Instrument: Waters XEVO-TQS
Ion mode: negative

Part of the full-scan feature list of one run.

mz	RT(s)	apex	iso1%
154.606	13	3.2e6	-
118.689	16	2.7e6	-
174.453	18	2.4e6	-
201.918	21	2.8e6	-
192.955	21	2.4e6	-
380.719	21	1.9e6	-
172.148	24	4.5e6	-
498.759	24	3.6e6	-
632.220	24	2.8e6	-
374.957	24	2.4e6	-
171.636	26	3.5e6	-
158.832	26	3.2e6	-
196.988	26	2.9e6	-
95.128	26	2.7e6	-
171.124	26	2.6e6	-
477.635	26	2.5e6	-
179.703	26	2.4e6	-
158.639	29	5.0e6	-
147.051	29	3.8e6	-
201.982	29	3.1e6	-
117.281	29	2.4e6	-
171.956	32	5.4e6	-
171.508	32	4.4e6	-
171.700	32	4.1e6	-
172.084	32	3.4e6	-
171.380	32	2.8e6	-
135.719	32	2.7e6	-
172.020	34	4.9e6	-
158.768	34	4.3e6	-
159.152	34	3.7e6	-
339.173	37	9.6e6	-
338.853	37	9.3e6	-
339.045	37	8.2e6	-
158.896	37	4.3e6	-
374.637	37	2.2e6	-
311.198	40	1.0e7	-
325.153	40	9.0e6	-
325.217	40	8.9e6	-
324.961	40	8.6e6	-
324.897	40	8.4e6	-
325.281	40	8.1e6	-
325.025	40	7.5e6	-
299.226	40	3.2e6	-
120.482	42	1.0e7	-
296.602	42	9.9e6	-
278.997	42	9.9e6	-
325.345	42	9.4e6	-
296.538	42	7.5e6	-
201.086	45	9.1e6	-
201.214	45	8.5e6	-
171.892	45	4.4e6	-
164.850	47	6.4e6	-
200.445	47	4.8e6	-
137.128	47	4.3e6	-
136.808	47	3.3e6	-
258.895	50	3.8e6	-
151.341	54	4.4e6	-
150.509	54	4.0e6	-
179.382	56	1.0e7	-
61.579	56	1.0e7	-
178.486	56	1.0e7	-
117.025	56	9.2e6	-
283.542	56	9.2e6	-
150.765	56	9.1e6	-
62.283	56	7.8e6	-
150.701	56	7.5e6	-
61.515	56	7.4e6	-
146.859	56	5.9e6	-
172.532	56	5.8e6	-
174.773	56	5.7e6	-
174.965	56	5.7e6	-
173.108	56	5.6e6	-
172.660	56	5.5e6	-
172.916	56	5.3e6	-
172.788	56	5.1e6	-
95.064	56	5.1e6	-
178.422	56	4.8e6	-
61.451	56	4.8e6	-
94.936	56	4.7e6	-
146.987	56	4.7e6	-
179.511	56	4.2e6	-
179.895	56	4.2e6	-
233.160	56	4.1e6	-
284.182	56	4.1e6	-
95.000	56	4.0e6	-
179.959	56	4.0e6	-
175.157	56	4.0e6	-
172.596	56	3.7e6	-
196.924	56	3.7e6	-
236.809	56	3.6e6	-
236.617	56	3.6e6	-
174.645	56	3.6e6	-
175.093	56	3.6e6	-
175.221	56	3.5e6	-
232.775	56	3.3e6	-
197.116	56	3.3e6	-
116.448	56	3.3e6	-
232.711	56	3.3e6	-
498.695	56	3.1e6	-
232.007	56	3.1e6	-
420.983	56	3.0e6	-
498.567	56	2.8e6	-
115.232	56	2.6e6	-
311.070	56	2.5e6	-
202.686	56	2.5e6	-
174.517	56	2.5e6	-
236.553	56	2.4e6	-
94.744	59	4.8e6	-
146.923	59	4.8e6	-
116.769	59	4.8e6	-
146.795	59	4.4e6	-
117.153	59	4.2e6	-
128.741	59	4.0e6	-
146.667	59	4.0e6	-
94.680	59	3.3e6	-
180.215	59	3.3e6	-
240.522	59	3.1e6	-
179.639	59	3.0e6	-
118.881	59	2.8e6	-
95.192	59	2.5e6	-
498.375	59	2.4e6	-
116.833	62	6.5e6	-
147.115	62	5.5e6	-
129.189	62	4.7e6	-
174.901	62	4.2e6	-
128.933	62	4.0e6	-
129.061	62	3.8e6	-
146.603	62	3.7e6	-
129.125	62	3.3e6	-
259.087	62	2.7e6	-
155.054	62	2.6e6	-
128.805	64	5.6e6	-
129.253	64	4.4e6	-
175.029	64	4.3e6	-
284.438	64	3.3e6	-
498.951	64	3.1e6	-
232.583	64	2.8e6	-
259.023	64	2.8e6	-
246.732	64	2.6e6	-
198.845	64	2.3e6	-
173.044	67	3.9e6	-
156.975	67	2.9e6	-
338.917	67	2.4e6	-
478.083	70	7.8e6	-
241.098	70	7.2e6	-
241.226	70	7.1e6	-
477.827	70	7.0e6	-
450.622	70	5.6e6	-
450.750	70	4.6e6	-
180.151	70	3.5e6	-
288.728	70	3.1e6	-
214.786	70	3.0e6	-
277.396	70	2.6e6	-
235.080	70	2.4e6	-
498.759	70	2.1e6	-
478.275	72	6.7e6	-
114.784	72	4.5e6	-
179.831	72	4.1e6	-
174.709	72	3.9e6	-
114.528	72	3.4e6	-
173.172	72	2.9e6	-
221.060	72	2.9e6	-
118.945	72	2.9e6	-
119.137	72	2.8e6	-
259.151	72	2.6e6	-
258.767	72	2.6e6	-
478.531	75	8.1e6	-
114.976	75	4.6e6	-
451.006	75	3.3e6	-
156.911	75	2.6e6	-
146.475	75	2.6e6	-
169.075	75	2.3e6	-
236.681	75	2.3e6	-
450.558	78	7.1e6	-
288.920	78	2.8e6	-
217.731	78	2.8e6	-
498.439	78	2.6e6	-
288.856	78	2.5e6	-
135.591	80	8.6e6	-
450.366	80	8.0e6	-
135.527	80	6.8e6	-
92.119	80	5.3e6	-
449.661	80	4.4e6	-
91.735	80	4.3e6	-
450.686	80	4.0e6	-
217.987	80	4.0e6	-
218.243	80	3.7e6	-
324.961	80	3.2e6	-
179.703	80	3.2e6	-
154.606	80	3.1e6	-
277.332	80	2.9e6	-
202.878	80	2.7e6	-
159.024	80	2.7e6	-
164.658	80	2.6e6	-
277.268	80	2.6e6	-
289.112	80	2.5e6	-
154.798	80	2.5e6	-
171.572	80	2.3e6	-
136.296	83	9.3e6	-
136.360	83	7.5e6	-
449.789	83	7.2e6	-
217.795	83	4.7e6	-
217.923	83	4.6e6	-
218.115	83	4.4e6	-
217.859	83	4.2e6	-
135.463	83	3.7e6	-
203.070	83	3.7e6	-
479.107	83	3.2e6	-
218.051	83	3.2e6	-
451.390	83	3.0e6	-
288.664	83	3.0e6	-
179.767	83	3.0e6	-
158.832	83	3.0e6	-
217.603	83	2.9e6	-
171.764	83	2.9e6	-
217.667	83	2.7e6	-
268.690	83	2.5e6	-
171.636	83	2.5e6	-
218.179	83	2.4e6	-
289.240	83	2.3e6	-
219.972	83	2.3e6	-
154.670	83	2.3e6	-
154.990	83	1.6e6	-
180.023	85	5.0e6	-
477.699	85	4.8e6	-
172.148	85	4.4e6	-
450.814	85	4.4e6	-
288.984	85	4.3e6	-
449.597	85	3.5e6	-
172.468	85	3.5e6	-
154.734	85	3.4e6	-
171.892	85	3.3e6	-
237.001	85	3.2e6	-
165.170	85	2.8e6	-
284.118	85	2.8e6	-
256.911	85	2.5e6	-
200.445	85	2.4e6	-
289.368	85	2.3e6	-
170.932	85	2.3e6	-
479.491	85	2.1e6	-
450.045	88	8.6e6	-
451.326	88	4.6e6	-
158.960	88	3.7e6	-
450.878	88	3.6e6	-
258.831	88	3.5e6	-
299.226	88	3.2e6	-
479.619	88	2.5e6	-
256.206	88	2.4e6	-
451.646	88	2.2e6	-
237.193	88	2.2e6	-
236.873	88	2.2e6	-
232.583	88	2.0e6	-
449.917	91	9.2e6	-
478.595	91	5.7e6	-
116.512	91	4.5e6	-
256.334	91	3.6e6	-
479.235	91	3.5e6	-
479.555	91	3.4e6	-
140.457	91	3.4e6	-
158.896	91	3.0e6	-
158.768	91	2.7e6	-
287.703	91	2.6e6	-
241.162	91	2.2e6	-
325.089	91	2.2e6	-
450.109	93	9.0e6	-
450.942	93	3.5e6	-
478.979	93	3.4e6	-
217.475	93	3.2e6	-
168.947	93	2.8e6	-
284.246	93	2.5e6	-
293.145	93	2.5e6	-
158.639	93	2.4e6	-
169.011	93	2.0e6	-
450.430	96	8.7e6	-
478.659	96	4.5e6	-
202.942	96	3.3e6	-
135.143	96	2.9e6	-
156.783	96	2.3e6	-
119.009	96	2.1e6	-
134.375	99	1.0e7	-
133.479	99	7.0e6	-
449.853	99	7.0e6	-
477.955	99	6.3e6	-
134.439	99	5.6e6	-
479.171	99	3.8e6	-
203.006	99	3.2e6	-
479.299	99	3.1e6	-
135.079	99	3.0e6	-
164.786	99	2.6e6	-
232.007	99	2.6e6	-
252.749	99	2.4e6	-
125.988	99	2.4e6	-
449.981	101	8.7e6	-
451.454	101	4.1e6	-
134.951	101	3.7e6	-
125.668	101	3.3e6	-
134.631	101	3.2e6	-
179.639	101	2.9e6	-
203.198	101	2.9e6	-
265.041	101	2.1e6	-
264.849	101	2.1e6	-
114.464	101	2.0e6	-
450.237	104	9.1e6	-
450.494	104	6.7e6	-
449.725	104	6.1e6	-
478.723	104	4.9e6	-
451.262	104	3.7e6	-
268.882	104	2.6e6	-
450.302	107	7.5e6	-
477.763	107	7.1e6	-
114.912	107	4.5e6	-
114.848	107	3.6e6	-
283.926	107	3.2e6	-
201.406	107	2.9e6	-
498.503	107	2.4e6	-
157.231	107	1.4e6	-
478.211	109	8.2e6	-
58.442	109	6.4e6	-
479.427	109	4.5e6	-
115.168	109	4.3e6	-
114.592	109	3.9e6	-
114.656	109	3.8e6	-
123.811	109	3.1e6	-
498.759	109	2.7e6	-
264.785	109	2.5e6	-
253.133	109	2.1e6	-
146.475	109	2.0e6	-
478.467	112	5.9e6	-
115.104	112	4.8e6	-
451.070	112	3.6e6	-
253.069	112	2.7e6	-
117.281	112	2.3e6	-
325.281	112	2.1e6	-
284.694	112	2.0e6	-
478.403	114	6.6e6	-
283.798	114	3.1e6	-
256.398	114	3.1e6	-
451.518	114	3.0e6	-
477.635	114	2.9e6	-
168.883	114	2.7e6	-
284.118	114	2.3e6	-
310.813	114	2.1e6	-
171.636	114	2.0e6	-
172.020	114	2.0e6	-
325.153	114	1.8e6	-
265.105	114	1.8e6	-
311.070	114	1.7e6	-
478.019	117	6.9e6	-
477.891	117	6.1e6	-
147.051	117	5.8e6	-
146.539	117	5.1e6	-
451.134	117	4.1e6	-
115.232	117	3.0e6	-
125.924	117	2.8e6	-
123.939	117	2.5e6	-
165.234	117	2.4e6	-
123.747	117	2.4e6	-
256.334	117	2.3e6	-
498.311	117	2.3e6	-
171.700	117	2.2e6	-
168.755	117	2.1e6	-
283.990	117	1.8e6	-
123.555	117	1.8e6	-
632.412	117	1.4e6	-
146.731	120	6.0e6	-
451.198	120	3.5e6	-
498.567	120	3.4e6	-
99.226	120	3.1e6	-
98.906	120	2.8e6	-
212.609	120	2.7e6	-
284.182	120	2.3e6	-
289.048	120	1.6e6	-
147.179	122	5.2e6	-
478.787	122	3.7e6	-
98.714	122	3.0e6	-
124.003	122	2.5e6	-
170.612	122	2.3e6	-
98.778	122	2.2e6	-
116.448	122	2.0e6	-
283.734	122	1.8e6	-
478.147	125	7.1e6	-
115.040	125	4.4e6	-
147.308	125	3.5e6	-
213.057	125	3.3e6	-
212.993	125	3.0e6	-
479.363	125	3.0e6	-
212.801	125	2.8e6	-
284.374	125	2.0e6	-
115.296	125	1.9e6	-
212.865	128	4.0e6	-
479.043	128	3.8e6	-
213.185	128	3.6e6	-
212.673	128	2.8e6	-
123.875	128	2.6e6	-
99.098	128	2.3e6	-
284.502	128	1.5e6	-
199.421	133	1.0e7	-
199.485	133	9.8e6	-
257.935	133	5.9e6	-
255.758	133	5.7e6	-
